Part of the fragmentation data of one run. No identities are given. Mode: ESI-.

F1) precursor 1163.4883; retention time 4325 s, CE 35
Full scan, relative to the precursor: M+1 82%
493.3659:19; 494.3449:22; 537.4022:22; 538.5378:10; 581.2616:100; 582.2467:87

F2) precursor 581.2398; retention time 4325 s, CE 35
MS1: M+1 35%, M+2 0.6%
494.4039:22; 495.3727:7; 538.2752:100; 539.2992:23

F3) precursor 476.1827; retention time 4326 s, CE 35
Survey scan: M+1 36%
388.3801:11; 432.2331:100

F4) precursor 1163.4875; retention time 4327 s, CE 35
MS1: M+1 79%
493.3893:18; 537.3380:15; 581.3214:100

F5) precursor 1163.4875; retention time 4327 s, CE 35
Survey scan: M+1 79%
435.3194:4; 478.3399:9; 493.4371:27; 494.3451:23; 537.3079:27; 538.3674:10; 581.2375:100; 582.2899:100

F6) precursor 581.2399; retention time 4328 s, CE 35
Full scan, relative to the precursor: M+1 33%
494.3868:20; 495.4466:6; 538.2536:100; 539.3364:23

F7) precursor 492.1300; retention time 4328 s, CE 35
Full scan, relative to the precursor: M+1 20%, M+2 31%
454.2270:51; 455.1937:13; 456.2878:100

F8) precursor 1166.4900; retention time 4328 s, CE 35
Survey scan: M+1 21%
421.2234:13; 478.4461:13; 493.4538:17; 494.2702:23; 537.2104:13; 538.9374:21; 581.2642:100; 582.3004:94; 583.1924:42; 1006.0051:60

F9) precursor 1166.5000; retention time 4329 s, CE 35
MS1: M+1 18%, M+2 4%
435.8572:13; 493.3827:18; 494.3929:36; 495.2751:13; 538.3420:32; 581.1393:100; 582.2335:84; 583.2748:78; 905.8129:15; 1006.0371:87

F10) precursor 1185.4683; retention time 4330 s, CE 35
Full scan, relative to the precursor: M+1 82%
493.3452:7; 497.3055:10; 559.2955:28; 567.4347:11; 581.0675:27; 603.3120:100; 758.3561:10; 852.5620:31; 1110.3386:33; 1141.2897:12

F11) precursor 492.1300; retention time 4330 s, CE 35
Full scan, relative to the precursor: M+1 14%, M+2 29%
454.2026:46; 455.1810:23; 456.2455:100

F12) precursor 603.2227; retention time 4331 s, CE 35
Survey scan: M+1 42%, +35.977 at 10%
515.4000:6; 559.3179:100; 585.4077:5

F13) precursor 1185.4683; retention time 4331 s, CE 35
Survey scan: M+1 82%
482.0856:7; 493.3520:6; 541.5309:12; 559.3439:25; 560.3805:12; 581.2588:57; 582.1477:7; 602.6809:6; 603.2933:100; 604.3333:28

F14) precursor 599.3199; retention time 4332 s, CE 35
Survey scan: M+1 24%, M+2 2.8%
241.1194:31; 283.2975:100; 315.0630:29; 419.3634:35

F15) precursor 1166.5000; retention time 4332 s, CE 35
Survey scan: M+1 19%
493.4401:23; 494.4669:17; 495.2811:16; 537.3237:7; 538.3890:14; 581.4720:57; 582.3370:100; 583.2963:74; 1005.8662:29

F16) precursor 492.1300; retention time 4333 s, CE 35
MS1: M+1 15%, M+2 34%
454.1924:46; 455.3025:27; 456.2682:100; 478.3867:4

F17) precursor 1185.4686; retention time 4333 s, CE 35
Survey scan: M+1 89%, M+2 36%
581.0974:8; 603.2802:100; 604.0522:7; 1166.0063:6

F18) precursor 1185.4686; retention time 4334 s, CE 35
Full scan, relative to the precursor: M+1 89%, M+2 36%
493.5468:13; 526.3937:8; 537.1710:10; 537.7820:8; 559.3134:18; 581.4308:65; 603.2738:100; 604.3852:17

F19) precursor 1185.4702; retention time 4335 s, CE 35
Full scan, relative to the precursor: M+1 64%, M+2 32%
464.3872:6; 497.3729:5; 515.1917:8; 541.6527:7; 559.2061:17; 581.0764:15; 584.9291:8; 585.5734:7; 603.4004:100; 1166.1082:7

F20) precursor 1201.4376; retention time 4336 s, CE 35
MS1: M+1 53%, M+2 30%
575.3028:10; 619.3295:100

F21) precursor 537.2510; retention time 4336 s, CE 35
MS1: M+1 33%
493.4045:100

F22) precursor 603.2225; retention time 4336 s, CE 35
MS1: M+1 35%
515.4035:4; 559.3078:100

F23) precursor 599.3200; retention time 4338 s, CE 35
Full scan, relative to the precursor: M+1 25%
241.0653:27; 283.3049:100; 315.0773:30; 419.3009:34; 554.3323:6

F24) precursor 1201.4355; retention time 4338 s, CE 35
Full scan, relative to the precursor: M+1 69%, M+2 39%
575.4017:5; 619.2310:100

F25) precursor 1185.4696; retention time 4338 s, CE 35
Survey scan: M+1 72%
473.4946:9; 499.1795:8; 559.1993:27; 581.4053:18; 582.3250:10; 585.2969:9; 586.6854:8; 603.3461:100; 604.4760:34; 801.9757:9

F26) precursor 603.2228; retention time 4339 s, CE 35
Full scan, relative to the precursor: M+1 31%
515.3008:5; 559.3177:100; 585.2358:4

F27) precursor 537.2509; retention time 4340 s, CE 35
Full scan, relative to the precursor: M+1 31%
493.3465:100

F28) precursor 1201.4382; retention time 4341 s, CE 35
575.2410:7; 601.1605:5; 619.3415:100

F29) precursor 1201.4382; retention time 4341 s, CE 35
488.1515:4; 529.7323:4; 575.3093:11; 619.2473:100; 620.2848:47

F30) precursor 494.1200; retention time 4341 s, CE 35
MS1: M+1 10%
372.1822:15; 450.3355:15; 455.3279:17; 456.2334:100; 457.2699:48; 458.2291:83; 464.3136:22; 465.1945:19; 478.3137:68; 479.3260:49

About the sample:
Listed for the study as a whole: food metagenome, blank sample
MS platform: LTQ-FT (Thermo Fisher Scientific)
This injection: food: Pork sausage Vienna; organism: food metagenome
Dataset: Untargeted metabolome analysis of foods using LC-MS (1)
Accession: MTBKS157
